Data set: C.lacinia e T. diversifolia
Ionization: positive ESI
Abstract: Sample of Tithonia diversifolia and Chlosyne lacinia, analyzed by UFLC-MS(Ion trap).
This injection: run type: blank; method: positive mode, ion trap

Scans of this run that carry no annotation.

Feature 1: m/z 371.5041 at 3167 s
[129.1581,100]
[147.1281,55]
[147.9932,4]
[241.1968,17]
[259.2080,38]
[321.2108,4]
[354.2585,4]
[355.0274,7]

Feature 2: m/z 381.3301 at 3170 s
[143.1670,4]
[145.1922,7]
[157.1943,7]
[159.1512,6]
[161.1713,11]
[165.1592,4]
[179.1462,8]
[181.1750,31]
[183.1735,6]
[184.2106,11]
[187.2170,12]
[189.2273,5]
[195.1483,4]
[197.1916,45]
[199.1565,19]
[201.2019,16]
[203.1774,4]
[205.1832,12]
[215.1973,70]
[219.1222,9]
[221.1481,4]
[225.1856,45]
[232.9670,8]
[233.2356,8]
[243.1446,71]
[247.2232,13]
[257.1549,6]
[261.1826,100]
[264.0858,7]
[275.2174,39]
[278.2422,5]
[279.1987,12]
[293.2272,18]
[349.1797,6]
[363.2466,14]
[363.4480,4]

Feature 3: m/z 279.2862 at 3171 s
[149.0916,100]
[199.0857,4]
[201.1885,5]
[205.0893,52]
[219.1259,39]
[223.1988,5]
[243.2081,10]
[261.2219,4]

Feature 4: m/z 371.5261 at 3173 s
[147.1562,100]
[241.2140,69]
[245.2731,10]
[259.2126,56]
[280.9601,3]
[329.9291,3]
[353.2107,10]
[354.1480,4]
[354.7110,4]
[355.1386,8]

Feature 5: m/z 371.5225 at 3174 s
[147.1139,100]
[240.7953,5]
[241.2282,21]
[259.2849,45]
[354.2373,7]
[355.1490,15]

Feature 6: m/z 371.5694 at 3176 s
[131.1482,4]
[147.1898,100]
[241.2117,25]
[258.8434,4]
[259.2637,72]
[283.2731,4]
[315.3045,5]
[354.3328,12]
[355.1172,18]
[356.3359,3]

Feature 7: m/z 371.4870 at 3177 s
[129.1665,100]
[147.1595,58]
[175.2107,4]
[241.2360,15]
[259.2695,38]
[354.2149,6]
[355.0899,9]

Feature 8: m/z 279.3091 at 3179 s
[149.1154,100]
[167.1992,3]
[191.1250,5]
[201.1424,6]
[205.0916,29]
[215.1621,8]
[219.1278,39]
[225.1795,3]
[261.1724,4]

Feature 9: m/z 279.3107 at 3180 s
[149.1161,100]
[190.9329,5]
[201.1394,13]
[203.2420,3]
[205.1211,41]
[219.1473,68]
[223.2245,9]
[261.1014,8]

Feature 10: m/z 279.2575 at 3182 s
[149.1295,100]
[201.1486,7]
[205.0917,44]
[219.0985,47]
[261.1811,5]

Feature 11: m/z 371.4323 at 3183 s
[147.1838,100]
[241.2322,19]
[258.9396,10]
[259.2545,82]
[262.2731,3]
[337.1170,5]
[355.1774,8]

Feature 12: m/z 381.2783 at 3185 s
[128.0632,4]
[133.0832,6]
[145.1189,7]
[155.1481,8]
[157.1608,12]
[163.1348,15]
[169.2018,15]
[173.1359,19]
[175.2172,5]
[179.2108,26]
[181.1672,46]
[184.1640,15]
[187.1989,23]
[193.1084,9]
[197.1747,57]
[199.1803,16]
[200.0856,7]
[201.1160,15]
[205.1678,11]
[207.1926,6]
[215.1688,94]
[219.1829,4]
[221.2213,4]
[225.2082,49]
[229.1332,7]
[243.1697,100]
[247.2090,6]
[261.2023,60]
[263.2107,3]
[275.2084,33]
[279.1797,5]
[293.1792,21]
[308.0858,4]
[331.0496,3]
[345.3255,12]
[363.2893,3]
